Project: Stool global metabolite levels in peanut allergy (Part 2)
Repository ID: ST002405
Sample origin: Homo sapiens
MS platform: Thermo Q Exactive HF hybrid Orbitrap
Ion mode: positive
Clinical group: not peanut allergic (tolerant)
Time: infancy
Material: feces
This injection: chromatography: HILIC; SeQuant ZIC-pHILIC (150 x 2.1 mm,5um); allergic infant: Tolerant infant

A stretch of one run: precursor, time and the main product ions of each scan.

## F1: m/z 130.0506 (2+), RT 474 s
x=84.081 y=1.000

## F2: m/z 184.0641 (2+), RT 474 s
x=60.082 y=0.131; x=104.108 y=0.659; x=184.064 y=1.000

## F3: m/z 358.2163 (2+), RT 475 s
x=69.034 y=0.054; x=70.066 y=1.000; x=72.082 y=0.092;
x=84.081 y=0.231; x=85.029 y=0.044; x=86.097 y=0.073;
x=116.071 y=0.164; x=129.103 y=0.085; x=213.123 y=0.254;
x=263.174 y=0.085; x=277.190 y=0.065; x=291.170 y=0.060;
x=293.186 y=0.056; x=316.194 y=0.600; x=331.199 y=0.101;
x=340.205 y=0.989; x=349.210 y=0.649; x=358.221 y=0.086

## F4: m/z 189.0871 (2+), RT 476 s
x=84.045 y=0.592; x=129.066 y=0.048; x=130.050 y=1.000;
x=143.081 y=0.042; x=147.076 y=0.064; x=172.060 y=0.145

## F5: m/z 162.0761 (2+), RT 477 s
x=56.050 y=0.274; x=74.061 y=0.047; x=84.045 y=1.000;
x=98.061 y=0.055; x=102.055 y=0.132; x=116.071 y=0.766;
x=126.055 y=0.137; x=130.050 y=0.477; x=144.066 y=0.164;
x=145.050 y=0.123; x=162.076 y=0.246

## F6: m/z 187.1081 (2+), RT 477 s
x=68.050 y=0.026; x=69.054 y=0.020; x=70.066 y=0.378;
x=84.045 y=0.050; x=85.048 y=0.053; x=97.077 y=0.034;
x=115.059 y=0.025; x=116.071 y=0.207; x=130.050 y=0.023;
x=131.054 y=0.029; x=141.103 y=0.045; x=142.050 y=0.024;
x=143.053 y=0.035; x=187.108 y=1.000

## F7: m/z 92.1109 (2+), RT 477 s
x=50.792 y=0.044; x=54.130 y=0.044; x=58.938 y=0.044;
x=61.065 y=0.108; x=71.155 y=0.055; x=73.087 y=0.042;
x=74.087 y=0.777; x=77.683 y=0.042; x=80.950 y=0.063;
x=80.971 y=0.054; x=81.016 y=0.067; x=84.689 y=0.048;
x=84.708 y=0.049; x=84.718 y=0.069; x=84.743 y=0.059;
x=86.366 y=0.062; x=92.111 y=1.000; x=107.886 y=0.064

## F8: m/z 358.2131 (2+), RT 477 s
x=70.066 y=1.000; x=72.081 y=0.118; x=84.081 y=0.203;
x=86.097 y=0.090; x=116.071 y=0.190; x=129.102 y=0.084;
x=150.091 y=0.062; x=213.124 y=0.204; x=263.175 y=0.062;
x=277.190 y=0.076; x=316.194 y=0.667; x=321.182 y=0.047;
x=323.096 y=0.060; x=331.199 y=0.137; x=340.205 y=0.923;
x=341.218 y=0.059; x=349.210 y=0.638; x=358.214 y=0.058

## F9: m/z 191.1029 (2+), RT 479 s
x=56.050 y=0.144; x=67.055 y=0.654; x=75.670 y=0.204;
x=78.907 y=0.160; x=78.974 y=0.148; x=78.998 y=0.195;
x=84.045 y=0.259; x=84.081 y=0.472; x=85.065 y=1.000;
x=86.322 y=0.157; x=86.343 y=0.142; x=86.367 y=0.183;
x=90.387 y=0.177; x=128.071 y=0.560; x=132.054 y=0.529;
x=145.097 y=0.439; x=174.077 y=0.158; x=191.105 y=0.152

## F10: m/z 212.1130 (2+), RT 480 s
x=58.066 y=0.927; x=59.050 y=0.163; x=61.029 y=0.427;
x=72.082 y=0.716; x=73.029 y=0.261; x=85.029 y=0.575;
x=88.076 y=0.236; x=90.092 y=0.485; x=91.040 y=0.972;
x=97.029 y=0.266; x=123.011 y=0.546; x=127.039 y=0.430;
x=145.050 y=0.765; x=163.060 y=1.000; x=168.069 y=0.169

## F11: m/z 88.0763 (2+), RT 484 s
x=70.066 y=0.250; x=88.076 y=1.000

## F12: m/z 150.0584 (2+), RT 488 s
x=56.050 y=0.688; x=61.012 y=0.458; x=74.024 y=0.048;
x=74.061 y=0.056; x=87.027 y=0.068; x=102.055 y=0.219;
x=104.053 y=1.000; x=133.032 y=0.689; x=150.058 y=0.204
